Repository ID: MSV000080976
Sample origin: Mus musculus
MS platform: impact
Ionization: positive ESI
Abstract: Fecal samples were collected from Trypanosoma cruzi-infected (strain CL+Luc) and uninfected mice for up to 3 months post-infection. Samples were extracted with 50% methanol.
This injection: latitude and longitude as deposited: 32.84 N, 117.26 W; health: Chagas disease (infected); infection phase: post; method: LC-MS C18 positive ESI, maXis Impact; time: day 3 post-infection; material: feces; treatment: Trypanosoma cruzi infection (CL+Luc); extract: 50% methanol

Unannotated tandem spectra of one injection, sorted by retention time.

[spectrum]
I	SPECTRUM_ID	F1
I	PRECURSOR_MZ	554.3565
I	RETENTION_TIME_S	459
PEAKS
117.059/1
117.096/3
175.138/2
255.159/1
331.176/1
331.207/1
389.218/1
447.260/2
447.298/1
505.298/1
518.349/1
525.352/5
525.847/2
554.356/100

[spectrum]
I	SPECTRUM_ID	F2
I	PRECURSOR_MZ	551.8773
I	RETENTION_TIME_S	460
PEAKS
117.098/99
133.090/24
145.093/21
175.139/28
233.179/22
331.175/52
371.244/24
389.219/30
390.220/22
429.283/23
505.299/23
518.344/23
525.352/100
525.858/27

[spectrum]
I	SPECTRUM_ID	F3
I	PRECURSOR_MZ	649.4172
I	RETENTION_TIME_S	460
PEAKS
103.079/5
117.096/3
131.076/16
175.137/2
189.120/2
613.404/17
613.907/8
614.408/7
614.919/3
645.885/2
646.384/2
647.414/2
647.459/2
649.416/100

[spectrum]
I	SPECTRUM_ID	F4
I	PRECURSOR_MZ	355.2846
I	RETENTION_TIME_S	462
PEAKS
317.183/11
335.196/6
355.287/100

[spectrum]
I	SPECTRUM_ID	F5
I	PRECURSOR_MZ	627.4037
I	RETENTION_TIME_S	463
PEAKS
89.067/2
115.079/2
117.096/2
131.075/2
175.139/2
233.177/1
361.186/2
371.245/1
389.254/1
419.236/1
591.395/5
591.896/4
598.400/2
627.403/100

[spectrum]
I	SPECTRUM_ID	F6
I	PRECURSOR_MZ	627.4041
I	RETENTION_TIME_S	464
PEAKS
99.085/2
103.044/2
117.096/3
131.076/3
175.138/3
233.177/1
361.188/1
419.227/1
591.392/4
591.893/1
592.393/2
598.404/2
598.905/1
627.404/100

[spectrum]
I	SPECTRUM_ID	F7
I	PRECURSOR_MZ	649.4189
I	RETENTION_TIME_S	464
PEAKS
103.045/2
115.080/1
117.095/4
175.139/3
186.129/1
233.180/2
347.174/2
389.252/2
405.213/1
521.297/2
613.398/1
620.413/2
620.919/1
649.417/100

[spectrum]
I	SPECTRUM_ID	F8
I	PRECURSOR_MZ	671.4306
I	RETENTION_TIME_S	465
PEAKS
115.079/1
117.097/5
131.078/1
157.113/1
157.128/1
175.138/4
348.291/2
389.252/2
565.315/2
623.357/1
635.414/1
642.426/2
642.930/1
671.430/100

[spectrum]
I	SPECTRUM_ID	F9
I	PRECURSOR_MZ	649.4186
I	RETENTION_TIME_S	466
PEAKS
103.043/2
117.096/4
175.136/3
313.201/1
331.213/1
347.173/2
463.256/2
471.385/2
521.294/2
613.405/2
620.414/2
620.918/2
647.419/1
649.417/100

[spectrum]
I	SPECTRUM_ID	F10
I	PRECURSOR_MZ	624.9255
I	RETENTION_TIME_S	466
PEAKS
103.046/21
117.097/46
175.137/37
233.179/19
361.185/32
419.226/20
477.272/20
535.313/20
593.356/20
598.401/26
598.906/17
621.419/18
622.028/100
623.030/20

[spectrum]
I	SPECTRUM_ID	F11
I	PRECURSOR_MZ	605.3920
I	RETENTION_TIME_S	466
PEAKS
103.045/1
108.090/1
117.096/5
131.074/1
165.097/7
175.135/2
313.202/1
433.243/1
549.323/1
569.381/1
576.389/2
576.891/2
603.412/1
605.391/100

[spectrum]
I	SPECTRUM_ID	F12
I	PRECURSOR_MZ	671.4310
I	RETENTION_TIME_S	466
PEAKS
87.050/2
117.098/4
131.078/2
157.128/3
175.139/3
233.179/2
333.158/2
371.244/2
391.208/2
449.232/3
565.321/3
635.398/4
642.926/4
671.430/100

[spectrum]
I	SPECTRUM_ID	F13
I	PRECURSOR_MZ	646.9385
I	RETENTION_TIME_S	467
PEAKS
103.045/33
117.096/75
157.107/29
175.137/54
233.177/45
405.211/38
463.247/33
471.385/100
579.344/30
620.411/62
643.431/88
643.932/58
644.439/29
645.404/32

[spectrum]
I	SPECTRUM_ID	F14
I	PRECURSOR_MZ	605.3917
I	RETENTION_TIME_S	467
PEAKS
103.044/2
117.096/4
165.096/7
175.140/2
233.176/1
313.205/1
375.202/1
389.254/1
433.245/1
491.283/2
549.328/1
576.391/2
576.890/2
605.390/100

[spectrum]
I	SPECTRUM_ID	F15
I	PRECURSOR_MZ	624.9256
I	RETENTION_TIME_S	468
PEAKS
103.044/16
117.096/35
157.126/13
175.138/20
233.180/15
313.201/20
361.186/11
419.225/13
477.270/15
593.346/14
598.398/30
621.413/27
622.032/100
623.032/12

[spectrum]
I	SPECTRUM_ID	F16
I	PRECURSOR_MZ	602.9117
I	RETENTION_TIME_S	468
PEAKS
87.051/31
103.045/50
117.096/100
157.126/30
165.095/42
175.138/45
233.180/33
265.048/25
317.160/25
375.202/28
433.247/45
491.287/24
576.392/57
576.889/39

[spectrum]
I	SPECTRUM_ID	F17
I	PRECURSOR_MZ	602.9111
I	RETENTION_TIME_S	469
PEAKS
103.043/33
117.097/100
161.089/24
165.097/43
175.137/58
233.185/30
313.199/26
375.202/66
433.241/51
491.283/59
549.326/42
576.384/48
599.907/46
601.365/33

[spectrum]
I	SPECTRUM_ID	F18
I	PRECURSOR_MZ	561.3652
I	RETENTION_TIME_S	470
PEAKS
117.094/7
131.075/8
389.258/3
447.291/5
525.354/27
525.856/19
526.349/5
526.858/3
558.023/9
558.363/14
558.700/7
559.023/4
559.369/6
561.365/100

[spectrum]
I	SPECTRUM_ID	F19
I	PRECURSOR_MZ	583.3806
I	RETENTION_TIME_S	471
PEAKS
87.052/1
117.061/1
117.096/4
131.074/1
145.093/2
175.137/2
339.287/2
389.218/2
447.262/1
505.296/1
554.374/4
554.879/3
555.374/2
583.377/100

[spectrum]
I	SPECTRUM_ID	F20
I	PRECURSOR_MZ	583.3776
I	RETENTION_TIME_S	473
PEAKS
117.059/1
117.097/1
145.092/2
157.106/1
175.138/2
313.202/2
339.290/1
389.216/2
447.258/1
554.382/3
554.882/2
555.375/1
563.344/1
583.376/100

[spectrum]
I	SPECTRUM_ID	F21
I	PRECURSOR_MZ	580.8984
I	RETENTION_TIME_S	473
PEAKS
117.097/38
145.091/44
157.127/31
175.137/38
331.178/50
339.290/26
389.210/37
389.249/24
447.259/34
448.261/25
505.292/41
554.382/75
554.880/100
563.340/37

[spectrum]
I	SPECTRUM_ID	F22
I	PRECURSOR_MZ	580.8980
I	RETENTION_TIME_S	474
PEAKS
117.058/34
117.098/37
145.088/45
175.137/29
233.179/26
331.213/31
339.292/46
389.220/28
447.259/55
505.300/41
554.374/100
554.878/30
563.342/35
577.393/39

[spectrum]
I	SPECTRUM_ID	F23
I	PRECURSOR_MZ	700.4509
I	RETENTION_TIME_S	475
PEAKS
103.045/1
117.096/3
157.109/1
175.137/4
233.179/2
313.198/1
371.243/2
391.191/1
565.322/1
664.960/1
671.451/1
671.952/2
681.404/3
700.450/100

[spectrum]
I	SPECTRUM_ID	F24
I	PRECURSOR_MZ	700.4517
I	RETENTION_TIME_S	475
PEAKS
87.050/2
99.086/1
117.096/5
131.075/1
158.080/2
175.140/3
186.129/2
233.178/1
333.158/2
391.196/2
449.242/2
565.322/2
671.945/2
700.451/100

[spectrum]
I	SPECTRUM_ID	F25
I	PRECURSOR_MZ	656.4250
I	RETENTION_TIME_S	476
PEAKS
99.088/2
117.095/6
175.137/5
233.179/2
313.199/1
361.193/2
419.227/2
535.311/2
593.347/1
620.416/4
620.920/1
627.421/2
651.396/2
656.424/100

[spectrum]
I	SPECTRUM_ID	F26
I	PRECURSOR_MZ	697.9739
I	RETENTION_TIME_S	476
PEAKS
103.046/26
117.097/51
175.137/63
233.178/31
389.251/22
391.193/20
449.233/18
507.278/18
565.323/36
681.414/26
682.409/19
694.464/100
694.958/28
695.461/20

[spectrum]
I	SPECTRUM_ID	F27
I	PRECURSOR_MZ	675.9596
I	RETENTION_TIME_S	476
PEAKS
103.044/51
117.096/100
157.127/34
175.138/76
186.128/38
233.178/43
347.171/37
389.250/37
521.297/35
579.330/46
638.372/29
649.443/30
649.938/44
672.449/65

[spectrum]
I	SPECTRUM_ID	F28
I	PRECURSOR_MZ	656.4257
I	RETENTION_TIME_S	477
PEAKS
117.096/4
157.108/2
175.137/4
233.179/1
331.212/1
361.189/2
419.226/2
447.294/1
535.311/2
620.918/1
627.427/2
627.926/2
651.394/1
656.424/100

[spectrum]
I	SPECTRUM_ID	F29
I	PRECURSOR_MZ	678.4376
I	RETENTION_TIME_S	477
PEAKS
103.043/2
117.096/6
157.110/1
175.138/4
233.177/2
371.241/1
389.251/1
405.210/2
521.293/1
579.334/2
637.371/2
649.434/2
649.941/2
678.438/100

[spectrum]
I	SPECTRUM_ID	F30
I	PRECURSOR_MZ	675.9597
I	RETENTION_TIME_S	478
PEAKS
103.044/31
117.096/98
175.136/100
186.128/36
233.179/37
331.210/25
405.214/41
447.292/30
521.296/30
579.340/31
637.375/31
649.437/34
672.451/66
672.955/41

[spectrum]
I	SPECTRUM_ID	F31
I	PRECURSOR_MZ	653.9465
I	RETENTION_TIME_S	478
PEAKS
117.097/100
175.137/81
233.179/37
291.223/30
313.203/42
361.188/61
389.254/35
419.229/34
477.271/31
535.307/33
593.346/41
627.419/29
627.923/29
651.391/37

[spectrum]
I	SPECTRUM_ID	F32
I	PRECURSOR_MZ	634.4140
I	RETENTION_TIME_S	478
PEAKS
99.086/2
101.103/1
103.043/2
108.091/1
117.096/3
175.139/1
375.201/2
433.241/1
576.720/1
605.407/2
605.908/2
607.376/2
631.414/1
634.411/100

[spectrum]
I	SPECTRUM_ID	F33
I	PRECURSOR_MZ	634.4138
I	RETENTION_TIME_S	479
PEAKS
103.045/2
117.095/5
175.138/3
233.178/2
313.203/2
371.247/2
375.200/2
389.252/1
433.243/2
491.280/3
549.324/1
605.409/2
607.371/1
634.413/100

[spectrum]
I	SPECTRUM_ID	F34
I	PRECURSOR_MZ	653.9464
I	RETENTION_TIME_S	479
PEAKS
103.044/39
117.097/100
175.137/71
205.112/26
361.183/25
389.250/30
419.224/33
477.267/35
535.309/30
593.354/35
627.424/45
627.920/22
650.940/27
651.399/35

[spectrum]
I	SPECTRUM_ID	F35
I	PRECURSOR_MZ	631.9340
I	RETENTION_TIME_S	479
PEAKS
103.043/35
108.092/31
117.096/100
157.110/29
157.128/50
175.137/100
186.126/32
233.177/26
313.203/28
371.243/28
433.244/51
549.320/26
605.407/29
605.916/43

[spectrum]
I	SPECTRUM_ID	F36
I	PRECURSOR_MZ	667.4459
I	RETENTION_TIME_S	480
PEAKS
117.096/71
175.140/34
233.179/31
347.170/18
405.215/22
449.272/18
463.253/33
521.289/23
579.339/33
637.376/30
664.413/100
664.919/53
665.414/55
665.499/32

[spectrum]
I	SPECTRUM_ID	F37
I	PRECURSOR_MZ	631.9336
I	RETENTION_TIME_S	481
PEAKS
99.086/25
117.096/100
161.086/28
175.137/62
233.178/27
375.198/38
389.254/27
433.243/46
447.293/23
549.332/35
605.407/56
605.909/30
607.366/41
628.422/27

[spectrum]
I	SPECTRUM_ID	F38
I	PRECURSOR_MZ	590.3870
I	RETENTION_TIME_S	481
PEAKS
115.080/3
117.096/4
131.073/5
175.138/3
389.257/3
447.297/5
505.333/3
532.681/5
554.374/30
554.871/20
555.375/7
555.871/5
577.369/3
590.385/100

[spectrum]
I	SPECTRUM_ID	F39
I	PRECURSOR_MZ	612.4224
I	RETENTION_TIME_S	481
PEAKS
87.048/50
108.092/25
115.079/48
117.097/61
131.077/31
157.129/48
175.137/100
233.178/48
371.242/35
447.300/30
583.393/28
583.898/39

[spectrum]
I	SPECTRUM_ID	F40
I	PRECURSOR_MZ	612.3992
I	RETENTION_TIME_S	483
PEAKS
81.038/1
99.087/2
117.095/5
157.124/1
175.139/2
184.079/1
186.127/1
389.243/1
447.252/2
505.303/2
563.351/1
583.395/3
583.893/3
612.398/100

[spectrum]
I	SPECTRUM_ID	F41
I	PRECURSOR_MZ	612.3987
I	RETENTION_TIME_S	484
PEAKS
117.060/1
117.096/4
175.136/3
279.235/1
313.201/1
331.174/1
389.217/2
389.251/2
447.257/2
505.301/2
563.355/1
583.395/4
583.889/2
612.398/100

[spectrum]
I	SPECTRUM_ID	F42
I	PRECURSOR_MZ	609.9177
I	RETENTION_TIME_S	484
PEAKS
117.061/49
117.097/98
175.137/92
233.178/35
313.204/33
389.220/100
447.260/35
505.299/75
563.344/48
583.393/71
583.892/70
606.408/43
606.736/36
607.388/41

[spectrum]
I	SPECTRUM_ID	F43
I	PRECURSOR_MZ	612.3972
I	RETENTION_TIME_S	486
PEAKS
117.060/2
117.094/3
175.137/2
186.129/2
255.159/2
279.233/2
313.201/2
331.214/2
389.222/2
389.251/2
447.254/2
563.340/3
583.398/4
612.398/100

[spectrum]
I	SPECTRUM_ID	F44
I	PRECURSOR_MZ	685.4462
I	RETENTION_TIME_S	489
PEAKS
87.050/2
117.097/4
157.112/2
157.128/2
175.138/3
233.180/2
389.254/2
419.225/2
447.293/2
477.272/2
535.307/2
593.351/2
651.386/2
685.446/100

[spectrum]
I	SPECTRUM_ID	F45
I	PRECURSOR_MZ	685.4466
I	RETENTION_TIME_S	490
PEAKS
103.045/2
117.097/6
175.138/3
186.130/2
361.186/2
389.255/2
419.230/2
447.292/2
477.267/2
535.311/2
593.351/2
651.390/2
656.446/2
685.446/100

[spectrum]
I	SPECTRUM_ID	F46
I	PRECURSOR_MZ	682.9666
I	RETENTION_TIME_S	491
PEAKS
99.087/28
103.044/42
115.081/37
117.097/100
157.108/33
175.136/76
186.127/30
233.177/39
389.252/51
419.227/45
477.266/39
651.394/55
656.442/45
679.453/29

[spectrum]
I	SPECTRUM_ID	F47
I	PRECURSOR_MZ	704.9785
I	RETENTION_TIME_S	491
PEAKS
99.086/19
103.046/25
117.097/56
157.126/18
175.137/68
233.179/26
389.251/23
463.255/25
521.295/22
637.375/23
700.968/20
701.473/100
701.971/45
702.479/25

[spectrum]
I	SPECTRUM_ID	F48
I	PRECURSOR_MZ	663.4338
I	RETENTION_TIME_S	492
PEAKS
103.045/2
117.097/4
175.136/4
233.180/2
313.205/2
375.198/2
389.252/2
433.241/2
491.283/2
549.323/3
607.363/2
634.432/2
634.929/2
663.432/100

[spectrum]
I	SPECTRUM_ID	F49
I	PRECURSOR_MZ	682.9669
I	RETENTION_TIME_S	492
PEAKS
117.097/100
175.138/96
233.177/44
361.186/37
389.257/30
419.226/37
447.297/28
477.269/38
535.314/45
651.387/33
656.445/28
679.456/88
679.963/34
680.465/26

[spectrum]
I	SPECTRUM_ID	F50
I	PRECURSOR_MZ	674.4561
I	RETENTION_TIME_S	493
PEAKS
99.087/54
103.042/41
117.097/57
175.136/100
233.178/48
361.192/41
419.222/46
477.266/42
535.308/35
536.309/33
593.355/78
651.394/46
670.913/38
671.424/80

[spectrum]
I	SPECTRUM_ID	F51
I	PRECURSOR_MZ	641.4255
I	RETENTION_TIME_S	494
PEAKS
99.086/2
117.096/4
157.125/2
175.137/6
233.180/3
371.244/2
389.219/2
389.253/2
563.344/2
581.387/2
581.717/3
612.412/4
612.923/2
641.419/100

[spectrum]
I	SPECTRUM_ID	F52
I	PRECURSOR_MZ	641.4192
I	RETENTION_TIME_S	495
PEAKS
87.051/2
117.096/4
175.137/4
233.177/2
389.220/3
389.252/2
447.269/3
505.303/2
545.375/2
563.334/2
612.417/5
612.915/2
621.386/2
641.418/100

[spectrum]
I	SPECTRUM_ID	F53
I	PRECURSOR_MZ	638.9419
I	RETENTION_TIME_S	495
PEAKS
117.060/40
117.096/100
157.127/47
175.140/87
186.128/30
331.213/33
389.221/52
447.258/38
505.300/39
563.341/29
581.711/31
612.417/91
612.916/37
621.390/27

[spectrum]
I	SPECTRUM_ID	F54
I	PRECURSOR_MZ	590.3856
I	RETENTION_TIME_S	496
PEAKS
117.079/6
157.125/8
447.299/12
461.267/6
505.333/7
554.375/57
554.875/33
555.379/15
558.355/5
583.336/5
587.035/11
587.370/7
588.355/6
590.385/100

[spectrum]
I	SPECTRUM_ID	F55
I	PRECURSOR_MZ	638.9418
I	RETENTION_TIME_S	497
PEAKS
117.061/38
117.096/85
157.127/31
175.139/56
331.179/25
389.214/41
389.251/24
447.263/27
447.293/35
505.301/28
563.340/33
612.418/100
612.916/49
621.396/22

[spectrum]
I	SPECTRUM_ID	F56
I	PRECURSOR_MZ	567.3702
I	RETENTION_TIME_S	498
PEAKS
117.098/12
133.095/6
145.091/8
175.139/8
313.203/15
331.209/8
389.255/15
437.243/6
447.293/11
553.319/8
563.383/6
564.684/7
565.364/10
567.369/100

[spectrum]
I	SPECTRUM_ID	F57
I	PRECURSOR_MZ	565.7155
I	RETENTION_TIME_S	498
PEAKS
117.097/56
145.091/61
175.140/52
331.212/47
371.248/44
389.256/100
429.280/38
433.259/33
447.296/68
505.337/34
554.320/37
562.351/35
562.677/35
563.375/68

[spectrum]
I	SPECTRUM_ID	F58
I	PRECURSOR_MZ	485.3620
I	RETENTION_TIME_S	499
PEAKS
483.383/13
485.362/100

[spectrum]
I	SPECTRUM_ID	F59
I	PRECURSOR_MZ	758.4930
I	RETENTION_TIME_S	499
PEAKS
99.087/2
117.096/6
157.109/4
175.138/7
186.128/2
233.181/3
389.257/2
447.296/3
449.238/2
565.323/2
623.362/2
681.404/2
739.450/3
758.493/100

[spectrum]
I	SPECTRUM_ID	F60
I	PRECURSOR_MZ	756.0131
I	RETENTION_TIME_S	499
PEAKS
99.086/32
103.045/27
117.095/100
157.110/26
157.127/30
175.137/88
186.128/53
233.178/49
507.281/23
681.407/36
739.443/25
752.000/28
752.502/62
753.002/37

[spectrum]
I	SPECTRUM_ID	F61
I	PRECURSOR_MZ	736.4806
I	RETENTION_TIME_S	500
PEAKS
103.044/2
117.096/7
175.138/6
186.129/2
233.178/3
313.204/3
389.256/3
405.214/3
447.299/3
521.293/3
579.333/3
637.378/2
695.421/3
736.480/100

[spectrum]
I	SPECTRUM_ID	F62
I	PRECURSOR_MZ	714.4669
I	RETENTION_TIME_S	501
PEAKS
103.043/2
117.096/5
157.109/2
175.137/5
186.128/2
233.178/2
361.186/2
389.250/2
419.225/2
477.272/2
593.354/2
651.391/2
709.434/3
714.466/100

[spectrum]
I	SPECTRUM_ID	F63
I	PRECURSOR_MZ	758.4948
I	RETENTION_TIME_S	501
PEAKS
103.046/3
115.080/3
117.096/7
157.108/3
175.137/5
186.128/3
233.176/3
389.258/3
447.298/2
507.276/2
565.320/3
623.365/3
681.402/3
758.492/100

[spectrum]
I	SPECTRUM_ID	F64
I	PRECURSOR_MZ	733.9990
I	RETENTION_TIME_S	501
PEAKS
99.085/40
103.045/40
117.095/100
175.138/100
186.128/33
233.179/42
347.174/30
389.252/46
405.215/49
447.295/46
521.290/30
579.338/48
637.382/40
730.493/67

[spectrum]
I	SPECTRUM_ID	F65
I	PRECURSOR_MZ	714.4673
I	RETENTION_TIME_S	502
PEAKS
117.096/5
157.109/3
175.137/4
186.130/3
233.179/3
361.188/2
389.253/2
419.227/3
447.294/2
477.269/2
535.313/2
593.349/2
709.441/2
714.466/100

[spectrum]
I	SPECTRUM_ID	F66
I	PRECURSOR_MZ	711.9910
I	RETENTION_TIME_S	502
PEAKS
87.048/30
99.086/25
103.044/26
117.097/100
157.108/53
175.138/58
186.126/30
233.179/32
313.202/31
389.256/26
419.230/36
477.273/28
593.348/26
709.442/35

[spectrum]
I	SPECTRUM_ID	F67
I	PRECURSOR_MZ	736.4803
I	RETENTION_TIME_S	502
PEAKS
87.049/3
99.086/3
117.095/5
157.109/4
175.137/7
186.127/3
215.147/2
233.181/3
313.202/2
331.215/2
463.259/2
637.376/2
695.417/4
736.480/100

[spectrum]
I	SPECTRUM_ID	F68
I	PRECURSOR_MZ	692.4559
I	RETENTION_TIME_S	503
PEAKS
103.044/2
117.096/4
157.108/2
157.126/2
175.137/3
233.178/3
389.254/2
433.244/2
447.298/2
491.284/3
549.324/3
607.368/3
665.409/2
692.453/100

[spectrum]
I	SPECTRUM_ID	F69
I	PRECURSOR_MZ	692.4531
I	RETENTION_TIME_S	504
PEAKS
103.044/2
117.097/5
175.137/4
186.127/2
233.180/2
375.200/2
389.256/2
433.242/3
491.282/2
549.328/2
607.370/2
663.456/2
665.411/3
692.453/100

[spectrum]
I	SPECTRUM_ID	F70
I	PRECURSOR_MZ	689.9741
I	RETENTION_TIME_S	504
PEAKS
99.087/30
103.044/58
117.096/100
157.121/24
175.138/60
186.129/32
233.178/30
375.201/37
389.256/46
433.247/31
491.287/33
549.329/31
607.364/26
665.406/36

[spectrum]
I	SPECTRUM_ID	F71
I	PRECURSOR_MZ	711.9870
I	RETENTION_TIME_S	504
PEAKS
117.097/74
175.138/72
186.127/35
233.179/32
389.251/46
419.225/29
447.295/44
535.312/48
651.390/29
708.480/100
708.791/57
708.995/29
709.129/67
709.465/56

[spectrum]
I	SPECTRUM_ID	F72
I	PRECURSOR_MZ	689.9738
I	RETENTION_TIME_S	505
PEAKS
103.044/68
115.081/48
117.096/100
133.090/40
175.136/95
186.129/41
233.179/57
375.203/41
389.251/41
549.324/57
607.367/41
686.466/58
686.970/57
687.471/50

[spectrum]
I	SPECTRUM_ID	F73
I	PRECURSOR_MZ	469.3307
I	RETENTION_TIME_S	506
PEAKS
187.041/100
188.046/14
467.339/5
469.330/16

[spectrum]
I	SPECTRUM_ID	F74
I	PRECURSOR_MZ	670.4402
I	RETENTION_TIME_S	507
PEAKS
117.096/5
157.110/2
157.126/2
175.137/5
389.220/2
389.252/3
447.265/2
447.298/2
505.303/2
505.337/2
563.350/2
621.381/2
641.439/5
670.441/100

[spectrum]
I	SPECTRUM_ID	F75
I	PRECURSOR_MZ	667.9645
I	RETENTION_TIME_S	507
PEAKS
117.097/98
175.137/85
233.181/48
389.217/36
389.253/34
447.270/48
505.325/50
563.350/49
621.376/50
641.438/63
641.940/54
664.765/100
665.096/87
665.440/86

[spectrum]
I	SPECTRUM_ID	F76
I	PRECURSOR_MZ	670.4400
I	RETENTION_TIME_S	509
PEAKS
117.059/2
117.095/6
175.138/4
186.128/3
389.220/2
389.254/2
447.260/3
447.290/2
505.305/2
563.346/2
621.385/2
641.439/4
641.941/3
670.440/100

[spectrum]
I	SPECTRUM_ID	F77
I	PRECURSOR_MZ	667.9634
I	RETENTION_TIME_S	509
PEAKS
117.096/39
175.136/28
233.179/20
389.253/25
447.256/20
505.301/22
563.346/22
641.437/32
664.457/19
664.761/65
665.099/100
665.435/68
665.769/27
666.103/19

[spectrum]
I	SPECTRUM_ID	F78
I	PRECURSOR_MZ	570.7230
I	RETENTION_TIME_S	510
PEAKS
99.086/52
117.096/100
175.135/48
313.201/70
331.217/47
371.242/58
389.253/62
393.214/63
411.242/55
447.293/94
505.332/85
509.300/69
563.374/63
567.336/83

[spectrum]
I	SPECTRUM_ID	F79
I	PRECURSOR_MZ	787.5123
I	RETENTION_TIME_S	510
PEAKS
99.085/3
117.096/7
157.109/3
157.126/2
175.138/6
186.128/4
233.178/3
313.203/2
389.254/3
447.295/3
505.335/3
681.399/3
739.447/3
787.513/100

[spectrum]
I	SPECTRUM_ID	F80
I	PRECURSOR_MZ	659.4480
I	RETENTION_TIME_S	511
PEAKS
99.082/21
115.081/22
117.060/31
117.096/100
157.128/18
175.137/60
233.180/26
371.240/19
389.214/16
447.287/29
505.302/35
563.349/42
621.384/28
657.449/24

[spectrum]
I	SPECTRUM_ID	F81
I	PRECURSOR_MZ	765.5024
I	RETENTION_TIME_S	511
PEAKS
117.096/7
157.108/4
157.126/2
175.137/5
186.128/3
233.176/3
389.256/4
405.210/3
447.298/4
579.338/3
637.380/2
695.422/5
753.460/3
765.499/100

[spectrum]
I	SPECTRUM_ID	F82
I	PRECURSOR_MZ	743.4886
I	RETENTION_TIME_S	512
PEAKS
99.086/2
117.096/9
157.109/3
175.136/4
186.129/2
233.179/4
389.254/3
419.228/3
447.294/3
477.270/3
505.333/3
593.355/3
709.436/3
743.487/100

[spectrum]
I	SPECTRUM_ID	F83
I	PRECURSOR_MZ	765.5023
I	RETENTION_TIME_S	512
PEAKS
103.045/2
117.096/7
157.108/3
157.126/2
175.139/7
186.128/4
389.251/3
447.294/3
463.253/3
521.292/3
579.336/3
637.377/4
695.418/3
765.500/100

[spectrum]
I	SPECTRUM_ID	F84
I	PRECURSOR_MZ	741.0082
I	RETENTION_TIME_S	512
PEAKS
99.087/28
103.044/31
115.083/29
117.097/100
157.108/31
175.137/77
186.128/27
233.178/46
389.255/42
419.233/30
447.291/32
535.318/34
709.439/35
737.499/27

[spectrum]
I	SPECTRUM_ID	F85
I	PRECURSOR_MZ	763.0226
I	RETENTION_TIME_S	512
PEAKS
99.086/27
103.043/25
115.080/24
117.095/100
157.128/41
175.136/63
186.128/25
233.178/58
389.259/25
447.297/41
521.294/28
695.424/29
753.464/29
759.512/49

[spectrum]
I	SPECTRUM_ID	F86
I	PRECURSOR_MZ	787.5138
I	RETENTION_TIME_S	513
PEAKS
87.051/3
103.043/3
117.096/9
157.111/4
157.126/5
158.079/5
175.139/12
186.128/5
233.179/4
331.216/3
389.254/7
565.316/3
681.405/3
787.513/100

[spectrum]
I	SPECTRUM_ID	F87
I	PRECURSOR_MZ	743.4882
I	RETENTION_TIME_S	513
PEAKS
99.087/3
117.096/7
157.110/3
175.138/4
186.129/3
233.178/3
313.201/3
389.252/4
447.296/3
477.270/3
593.354/4
651.398/4
709.435/3
743.488/100

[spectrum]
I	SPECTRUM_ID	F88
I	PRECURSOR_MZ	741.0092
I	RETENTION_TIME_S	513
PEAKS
103.046/33
117.096/100
157.125/49
175.138/77
186.127/35
233.179/35
389.255/54
447.294/31
477.267/32
535.312/39
593.356/37
651.392/33
709.439/31
737.501/34

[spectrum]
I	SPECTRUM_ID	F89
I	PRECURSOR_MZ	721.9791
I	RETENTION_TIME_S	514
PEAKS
99.086/3
115.080/3
117.095/6
175.137/5
313.200/3
375.205/3
389.252/3
433.242/3
447.296/3
491.282/3
505.339/3
549.326/4
665.405/3
721.976/100

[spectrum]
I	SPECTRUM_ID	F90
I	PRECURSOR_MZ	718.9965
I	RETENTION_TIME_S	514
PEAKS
99.085/28
103.045/29
117.096/100
157.108/43
157.128/30
175.137/73
186.129/28
233.178/47
375.202/33
389.256/33
433.245/27
607.365/31
665.408/24
715.486/27

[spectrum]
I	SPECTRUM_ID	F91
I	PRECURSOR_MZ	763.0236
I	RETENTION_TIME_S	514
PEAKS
99.086/14
103.046/13
108.091/17
115.080/13
117.096/34
157.126/20
175.138/26
233.178/20
447.301/13
695.421/14
759.010/19
759.512/100
760.013/37
760.506/13
